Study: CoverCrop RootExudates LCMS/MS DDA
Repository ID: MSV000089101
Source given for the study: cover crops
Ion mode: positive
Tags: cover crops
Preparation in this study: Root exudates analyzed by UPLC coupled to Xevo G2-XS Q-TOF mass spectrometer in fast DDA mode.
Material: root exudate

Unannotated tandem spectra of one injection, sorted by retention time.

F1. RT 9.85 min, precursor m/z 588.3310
strong (>30%): 588.3331
medium (5-30%): 159.1332 175.1325 491.3925 530.3281 543.3349
weak (<5%): 236.1815 238.1026 247.1814 313.9637 374.2287 432.7379 472.6636 489.3050 547.3404 549.8351 552.4282 562.4949

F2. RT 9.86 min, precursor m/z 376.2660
strong (>30%): 119.0842 120.0953 155.9738 157.0634 161.1032 175.1136 177.0965 180.0825 183.1028 189.0516 215.0960 221.0176 231.1122 276.2118 294.8346 330.2281 337.1811 345.1921

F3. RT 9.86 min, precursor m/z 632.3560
strong (>30%): 246.0902 372.1612 491.3356 509.3385 540.5859 589.3259
medium (5-30%): 224.8990 283.2228 293.1446 337.1808 339.1942 403.1304 464.1451 535.3277 551.2783 579.3554 606.2557 614.4796

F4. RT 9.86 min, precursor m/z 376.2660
strong (>30%): 95.0898 97.1044 109.1063 165.1008 171.0804 179.0690 179.0785 207.0196 215.0946 215.1030 216.0396 234.1855 235.1865 277.1912 335.2225 337.1533 340.2630 354.2240

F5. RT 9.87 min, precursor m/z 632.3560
strong (>30%): 632.3561
medium (5-30%): 161.1013 163.1090 163.1566 249.1145 252.1647 304.1148 319.2144 344.3477 344.7699 402.1065 402.7070 407.1610 478.2492 545.2997 577.8917 584.2125 587.2679

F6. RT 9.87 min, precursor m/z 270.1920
strong (>30%): 137.1356 171.1043 171.1197 172.0694 184.1110 185.1136 185.1219 185.1349 199.1402 215.0916 228.0729 228.0967 241.0967 252.1726 253.1134 254.1008 256.0970
medium (5-30%): 134.0613

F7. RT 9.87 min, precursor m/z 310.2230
strong (>30%): 267.2039 279.1159 294.1464
medium (5-30%): 95.0874 105.0709 135.1218 152.1518 158.0959 164.0911 174.0727 251.0803 251.0969 260.2519 264.2310 267.1001 269.1965 280.2023 281.0451

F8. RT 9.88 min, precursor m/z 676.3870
strong (>30%): 80.0565 89.0648 236.1704 252.0246 286.1247 311.2725 335.2539 407.1463 409.2814 411.2658 415.1359 451.2119 484.7717 488.3152 496.8032 547.2020 553.3864 638.7957

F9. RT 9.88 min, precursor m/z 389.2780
strong (>30%): 91.0572 159.0785 163.0761 187.0619 187.1199 188.1360 199.1518 219.0369 224.1477 259.1797 270.1643 273.2593 279.1323 299.1344 309.1756 333.1731 349.1768 350.1274

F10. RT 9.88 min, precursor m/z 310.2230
strong (>30%): 162.1376 228.1340 251.0881 265.1038 265.1210 279.1205 293.1434 294.1429
medium (5-30%): 72.0446 119.0853 135.9167 171.1185 175.1633 194.1224 199.1371 200.1363 268.0477 294.1625

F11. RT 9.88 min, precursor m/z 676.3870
strong (>30%): 180.1239 216.1477 292.1879 294.9904 311.2256 319.1761 377.0782 447.4091 459.1911 519.9285 531.8240 595.0125 617.2375 617.3439 629.3581 636.9468 659.3771 664.6625

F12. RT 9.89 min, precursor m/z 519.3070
strong (>30%): 81.0292 135.1184 140.9589 166.0757 170.0452 249.1637 255.1609 276.1961 280.1029 367.2017 391.3240 402.7693 411.2138 415.9046 425.1927 479.3293 483.2928 499.2265

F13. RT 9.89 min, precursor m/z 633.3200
strong (>30%): 185.0798 186.0805 241.0847 301.0801 301.1410 356.2557 357.6809 372.2206 431.1295 433.0847 505.3358 523.8616 528.8356 536.3751 551.7920 606.6835 615.3189 623.4061

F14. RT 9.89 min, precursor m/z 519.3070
strong (>30%): 97.1015 167.0539 170.8349 173.0936 198.2284 249.1794 283.1724 303.2538 308.1481 335.2600 346.1172 353.0945 391.1390 408.2758 417.2456 417.7174 436.9764 437.0643

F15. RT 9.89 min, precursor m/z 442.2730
strong (>30%): 93.0650 113.0588 120.0332 140.0351 152.0363 175.1120 226.0950 271.2418 274.1917 294.1740 348.1779 353.9303 384.4249 399.0934 401.1996 401.2683 407.3512 430.3025

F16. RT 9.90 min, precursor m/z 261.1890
strong (>30%): 79.0604 93.0793 105.0717 145.0985 150.0619 205.1026 220.1129 233.0052 241.1422 246.1455 247.1332
medium (5-30%): 79.0554 91.0537 121.1025 130.0678 136.0661 165.0734 245.1399

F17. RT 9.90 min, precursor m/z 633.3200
strong (>30%): 85.0652 146.0947 166.0896 177.0909 212.0961 220.0234 231.1249 261.0987 307.1180 318.1784 356.2538 400.2493 405.1872 484.7753 528.1660 561.1017 588.3514 606.3666

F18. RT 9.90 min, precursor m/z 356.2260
strong (>30%): 91.0546 107.0202 119.0845 133.0992 147.1290 183.1707 187.1043 195.0880 211.1531 216.1446 221.1297 229.1872 233.0879 235.1546 255.8782 315.2321 335.2292 341.1354

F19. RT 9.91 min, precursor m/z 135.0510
strong (>30%): 77.0388 107.0503
medium (5-30%): 67.0593 91.0521 95.0493 108.0512 115.0534 120.0628
weak (<5%): 79.0553 80.0562 80.0634 89.0394 91.0574 92.0603 119.0499 120.0555 120.0806 121.0951

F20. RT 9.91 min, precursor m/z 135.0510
strong (>30%): 77.0382 91.0543 107.0500
medium (5-30%): 77.0434 79.0529 93.0757 95.0496 108.0542 115.0540 120.0617
weak (<5%): 53.0257 55.0183 80.0565 115.0616 119.0268 119.0474 119.0534 120.0570

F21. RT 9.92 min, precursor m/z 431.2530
strong (>30%): 147.0816 159.0783 188.1097 201.1687 220.1179 239.1385 266.1974 277.2180 351.1924 370.2221 371.1750 390.2101 390.2669 391.2541 394.1682 402.2649 409.7833 414.3482

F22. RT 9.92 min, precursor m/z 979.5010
strong (>30%): 979.4865
weak (<5%): 225.1368 275.1308 339.1231 361.0806 501.9694 587.8022 593.3745 637.6896 641.3941 707.3561 709.6594 762.7293 898.5775 935.3456 960.4952 963.0496 976.5726

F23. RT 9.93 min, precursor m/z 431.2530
strong (>30%): 83.0861 124.9939 137.1326 175.1481 199.1199 244.2275 280.1443 304.2339 309.0239 334.8250 372.1698 387.3304 390.2404 390.2760 431.2485
medium (5-30%): 117.0901 349.2719 391.1128

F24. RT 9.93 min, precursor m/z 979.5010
strong (>30%): 979.4863
medium (5-30%): 105.0735
weak (<5%): 54.9452 408.2716 561.4115 643.4266 723.4518 759.8938 777.9063 844.0057 869.2764 899.1010 900.7430 934.1893 936.0838 938.2229 963.5803 963.8518

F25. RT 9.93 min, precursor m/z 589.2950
strong (>30%): 89.0669 105.0723 131.0919 135.0788 166.0927 185.1429 263.2410 265.2114 303.1766 371.1588 403.1659 431.7637 483.7943 501.3233 504.1361 519.7209 573.2830 587.2493

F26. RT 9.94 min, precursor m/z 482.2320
strong (>30%): 89.0613 109.0950 113.1296 186.9237 216.1865 259.1720 304.2591 313.1893 339.1575 373.1606 405.3319 419.1822 441.2995 441.3551 464.2740
medium (5-30%): 119.0685 142.1535 223.0740

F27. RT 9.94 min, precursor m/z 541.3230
strong (>30%): 115.0746 135.0929 207.0917 265.2003 280.1986 371.1673 441.8015 523.2923
medium (5-30%): 275.2287 286.1363 301.2080 399.3723 399.4512 408.0558 451.2762 460.9640 482.2663 501.2708

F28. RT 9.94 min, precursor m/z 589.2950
strong (>30%): 59.0610 105.0649 147.0843 148.1013 172.0768 196.1050 241.0843 293.2687 311.1504 338.1797 338.9471 378.1700 386.4364 432.2880 545.5301 548.2979 568.6545 578.0261

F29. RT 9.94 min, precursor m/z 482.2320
strong (>30%): 71.0894 105.0774 124.1224 137.0975 177.1135 204.9117 255.2040 280.1593 296.1056 341.3016 353.1235 367.2304 380.2389 387.2718 387.3229 402.7970 419.2316 441.2653

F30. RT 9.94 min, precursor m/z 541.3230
strong (>30%): 102.0746 441.7983 443.3112 465.0842 501.2648 524.4099
medium (5-30%): 139.1116 177.1118 225.0667 297.2464 305.6978 391.9613 397.2040 449.3709 459.2457 505.3429 523.4216 524.4767

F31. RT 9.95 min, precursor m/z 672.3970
strong (>30%): 133.0884 177.1229 225.1303 269.1664 355.1284 551.3151 586.2107 596.8766 655.3993 672.3970
medium (5-30%): 131.0686 221.1411 227.2090 457.7910 463.1156 464.7729 552.2997 633.0226

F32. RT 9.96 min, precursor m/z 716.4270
strong (>30%): 105.0741 133.0872 177.1131 373.2189 595.3530 699.4114 700.4167
medium (5-30%): 127.0770 219.1250 221.1434 225.1236 225.1342 251.1505 309.1854 327.1781 374.2254 595.3342 700.4009

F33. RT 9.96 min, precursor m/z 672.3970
strong (>30%): 105.0713 131.0888 133.0855 209.1231 269.1548 357.1254 357.1476 447.2589 551.3297 552.3306 672.3950
medium (5-30%): 117.0984 133.0969 175.1018 355.1311 407.6976 434.1606 655.3991

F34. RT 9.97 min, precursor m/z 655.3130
strong (>30%): 339.1591 655.3178
medium (5-30%): 105.0720 144.0781 225.1275 340.1561 481.2809
weak (<5%): 133.0904 135.0813 166.0896 177.1125 188.1054 219.1293 225.1391 236.1227 340.1704 374.2084 522.7881

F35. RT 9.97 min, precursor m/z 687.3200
strong (>30%): 371.1652
medium (5-30%): 339.1566 339.1739 355.1275 372.1660 373.1797
weak (<5%): 115.0722 141.1611 181.0627 211.1192 289.2641 323.1769 335.1510 337.2141 340.1554 373.1667 504.2873 647.3925

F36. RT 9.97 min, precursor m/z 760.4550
strong (>30%): 89.0620 133.0863 373.2224 639.3779 719.3403 720.3488 743.4424 744.4412 760.4625
medium (5-30%): 105.0673 177.1115 225.1295 269.1557 313.1780 374.2239 417.2459 640.3835 719.3695

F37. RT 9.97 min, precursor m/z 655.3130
strong (>30%): 339.1583 655.3193
medium (5-30%): 105.0692 166.0971 340.1582
weak (<5%): 89.0590 133.0981 144.0752 147.0844 148.0786 166.0878 225.1336 234.1201 308.1778 419.1581 420.9496 482.2555 543.8097

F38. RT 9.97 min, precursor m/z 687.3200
strong (>30%): 371.1639
medium (5-30%): 339.1602 372.1721
weak (<5%): 295.1837 340.1630 371.1871 450.0758 491.1155 571.5082 592.3441 606.3738 607.1423 654.3986 658.3479 658.8737 659.8932

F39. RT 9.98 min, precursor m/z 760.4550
strong (>30%): 89.0622 105.0688 133.0890 177.1120 221.1451 309.2003 373.2170 639.3638 640.3711 719.3240 719.3574 720.3512 743.4509 744.4321
medium (5-30%): 165.0914 639.3951 720.3277 743.4243

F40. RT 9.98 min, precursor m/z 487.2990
strong (>30%): 365.1464
weak (<5%): 366.1583 383.1580 406.1753

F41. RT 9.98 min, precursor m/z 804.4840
strong (>30%): 788.4717 804.4925
medium (5-30%): 89.0580 101.0594 105.0697 133.0854 177.1136 221.1342 225.1339 239.1553 265.1746 309.1956 373.2234 417.2445 683.4038 743.4667 787.4513 787.4783

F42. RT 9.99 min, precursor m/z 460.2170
strong (>30%): 145.1068 266.9979 274.1302 277.1873 308.0587 333.1446 337.1404 337.9665 390.1866 419.1693 420.2361
medium (5-30%): 124.0567 179.0669 263.0983 357.6645 419.2133 428.2493 442.2454

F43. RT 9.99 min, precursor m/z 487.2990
strong (>30%): 365.1453
weak (<5%): 366.1556 383.1559 406.1683

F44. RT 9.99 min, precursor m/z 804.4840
strong (>30%): 133.0855 133.0925 373.2179 788.4647 804.4891
medium (5-30%): 105.0685 131.0711 177.1135 219.1208 223.1186 367.2380 507.3013 633.3431 683.3870 683.4075 684.3935 787.4431 787.4673

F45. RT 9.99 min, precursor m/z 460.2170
strong (>30%): 419.2226
medium (5-30%): 107.0864 109.1083 136.9371 147.1153 181.0591 183.1137 189.0464 200.0957 245.1306 337.1392 378.3160 379.6766 387.1803 390.1896 419.2029 420.2293 444.3875

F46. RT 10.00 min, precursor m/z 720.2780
strong (>30%): 720.2872
weak (<5%): 281.0978 367.1350 371.1652 372.1599 385.1483 539.2072 582.7303 625.2426 625.2653 625.7393 625.7662 634.2477 634.2711 668.2608 668.7658 677.2652 677.7743

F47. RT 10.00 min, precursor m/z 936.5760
strong (>30%): 936.5709
medium (5-30%): 133.0880 919.5537 920.5441
weak (<5%): 105.0733 177.1183 222.1579 225.1267 235.1324 267.1816 269.1582 373.2124 397.2488 629.4521 831.4823 843.4449 919.5280 919.5932

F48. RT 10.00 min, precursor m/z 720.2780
strong (>30%): 720.2863
weak (<5%): 281.0999 367.1426 371.1699 372.1716 385.1450 453.1744 453.1974 539.1942 548.2973 625.2504 634.2411 634.2642 634.7619 668.2870 677.2653 677.7712 696.9122

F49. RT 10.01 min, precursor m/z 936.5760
strong (>30%): 936.5689
medium (5-30%): 373.2208 780.4358 919.5483 920.5377
weak (<5%): 133.0866 165.0860 177.1074 177.1168 217.1456 221.1415 225.1336 265.1676 397.2456 416.2418 815.4670 832.5030 920.5660

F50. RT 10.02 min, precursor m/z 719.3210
strong (>30%): 371.1608
medium (5-30%): 105.0705 372.1693 668.7572 689.3653
weak (<5%): 134.0890 177.1217 199.1299 249.1332 269.1503 441.1792 498.2180 505.0263 562.3445 579.3438 582.2422 625.7422 694.8459

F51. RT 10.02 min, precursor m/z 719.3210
strong (>30%): 371.1548 371.1666
medium (5-30%): 105.0728 133.0840 155.9685 199.1256 225.1277 321.1771 372.1803 433.3288 471.1932 491.2187 556.2612 583.6832 673.2056 679.3622 679.3950 697.3328

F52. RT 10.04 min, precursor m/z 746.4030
strong (>30%): 746.4128
medium (5-30%): 227.2007
weak (<5%): 90.0622 133.0824 225.0728 254.2206 310.1973 353.1833 384.2320 392.0300 398.2178 437.5099 581.2999 624.9428 665.4086 682.0245 684.4730 719.6642

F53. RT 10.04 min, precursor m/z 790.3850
strong (>30%): 117.0907 175.1330 227.1984 233.1751 233.1834 291.2148 443.2018
medium (5-30%): 89.0578 118.0953 157.1237 256.1374 305.0182 367.2883 440.7013 480.3221 620.0413 708.9709 709.3166

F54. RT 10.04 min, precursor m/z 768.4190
strong (>30%): 768.4272
weak (<5%): 119.0883 177.1011 327.8512 365.1479 371.1611 393.2192 439.1836 487.2278 600.7969 605.0621 606.2093 641.3851 653.3080 672.8605 682.9655 724.1877 759.8985

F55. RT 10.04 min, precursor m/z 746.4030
strong (>30%): 746.4128
medium (5-30%): 227.2037
weak (<5%): 133.0845 227.1921 267.1693 271.2329 325.1974 359.2766 493.2634 497.2012 571.3159 573.2778 573.2928 629.2166 667.5794 729.4622 729.4843 730.5028

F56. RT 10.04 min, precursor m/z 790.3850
strong (>30%): 115.0748 117.0896 175.1377 233.1734 291.2132 443.2026 443.2225
medium (5-30%): 117.0973 227.1982 231.1628 233.1868 309.2202 310.2430 367.2699 371.1686 517.2578 642.9472 773.5593

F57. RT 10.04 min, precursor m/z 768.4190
strong (>30%): 768.4246
weak (<5%): 133.0845 141.0705 207.0669 244.1217 410.1909 421.2777 442.2465 446.3095 520.4115 615.3342 626.3569 679.0345 706.4929 723.2877 723.9973 727.3458 759.4573

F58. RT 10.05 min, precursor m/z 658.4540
strong (>30%): 227.2019
medium (5-30%): 133.0867 228.2060
weak (<5%): 86.1030 89.0562 177.1131 271.2255 283.1784 489.0645

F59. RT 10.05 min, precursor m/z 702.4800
strong (>30%): 227.2000
medium (5-30%): 133.0865 228.2028
weak (<5%): 89.0653 177.1089 371.1588 600.9757 685.4664 686.4605

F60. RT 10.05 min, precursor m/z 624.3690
strong (>30%): 483.3578 483.3727 484.3766
weak (<5%): 125.0943 227.1320 245.1369 313.2628 324.1425 451.4057 556.8591

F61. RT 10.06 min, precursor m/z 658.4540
strong (>30%): 227.2000
medium (5-30%): 133.0852 228.2049
weak (<5%): 89.0611 133.0908 279.1393 359.2865 387.1543 429.1254

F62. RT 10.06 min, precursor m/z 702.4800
strong (>30%): 227.2009
medium (5-30%): 89.0666 133.0884 177.1126 228.2051 271.2308 359.2812 685.4772
weak (<5%): 221.1383 403.3232 686.4624

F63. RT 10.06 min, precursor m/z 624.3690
strong (>30%): 483.3679 484.3771
medium (5-30%): 227.1296 371.1750 387.1049 585.2792
weak (<5%): 105.0701 109.1021 125.0970 171.0974 282.0748 358.1305 373.2492 454.3159 542.2733 583.3561 619.3109 624.3751

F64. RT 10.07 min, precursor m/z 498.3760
strong (>30%): 89.0549 89.0628 133.0866 177.1088 394.2542
medium (5-30%): 59.0520 85.1004 134.0923 135.1024 155.1845 177.1211 320.1909 372.1670 416.1427 457.2394 480.3388 481.2769 481.3799

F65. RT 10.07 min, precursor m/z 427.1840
strong (>30%): 95.0895 135.0809 139.1131 173.0057 257.1942 309.2776 317.1093 324.3330 325.3162 387.2536
medium (5-30%): 85.0338 165.0837 227.1168 272.1004 277.1471 282.2814 343.2235 365.1318

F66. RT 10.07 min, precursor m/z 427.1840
strong (>30%): 73.0310 108.0493 133.0728 135.0876 144.0893 173.1076 189.1297 196.0919 221.1127 223.0965 305.2323 343.2288 345.2603 371.1721 386.1432 387.1530 387.2944 410.2654

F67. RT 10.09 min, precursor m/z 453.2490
strong (>30%): 371.1622
medium (5-30%): 372.1650
weak (<5%): 246.1431

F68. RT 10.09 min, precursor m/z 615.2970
strong (>30%): 110.0321 229.0908 297.2033 312.3130 337.2470 372.1702 388.1446 413.3265 541.3194 543.7635 547.6775 570.3665 571.8145 572.2788 575.2982 595.8387 597.2739 598.3120

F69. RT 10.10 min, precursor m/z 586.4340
strong (>30%): 89.0598 133.0869
medium (5-30%): 91.0828 103.0382 132.0781 134.0896 177.1121 199.2104 199.2237 243.2249 287.2521 321.2024 484.3229 501.2626 507.3225 514.3974 568.4050 569.4106

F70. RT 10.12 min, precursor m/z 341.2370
strong (>30%): 133.1058 155.0590 173.0403 281.0387 300.2428
medium (5-30%): 95.0518 131.0745 146.0672 150.0689 151.1134 185.1321 241.2366 253.0127 259.2446 271.2084 281.1243 299.2767 301.1337

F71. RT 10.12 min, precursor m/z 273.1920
strong (>30%): 77.0131 245.1239 259.1370
medium (5-30%): 88.0800 97.1039 134.0081 147.0762 151.0646 199.1226 216.1737 217.9742 231.1076 231.1326 232.1125 233.0803 244.1198 259.1225 263.7733

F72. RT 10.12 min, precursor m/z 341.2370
strong (>30%): 133.1062 173.1331
medium (5-30%): 109.1038 129.0736 133.0955 171.1226 172.0134 184.0211 194.1309 214.0868 217.1166 258.1010 264.1538 267.1719 295.2533 301.0830 301.0974 323.2040

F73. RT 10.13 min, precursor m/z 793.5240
strong (>30%): 793.5251
weak (<5%): 175.1240 328.2656 371.1729 447.7837 461.2116 467.2199 483.8727 603.4105 713.3199 713.3380 713.3881 714.2424 717.1276 735.3283 736.3233 752.9219 775.4213

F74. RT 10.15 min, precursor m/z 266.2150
strong (>30%): 98.9852
medium (5-30%): 80.9785 101.9526 107.0866 109.0992 128.1207 137.1350 139.1059 167.0777 167.1285 169.1066 179.0856 180.1425 181.1142 184.1653 195.0985 222.1907 223.1894
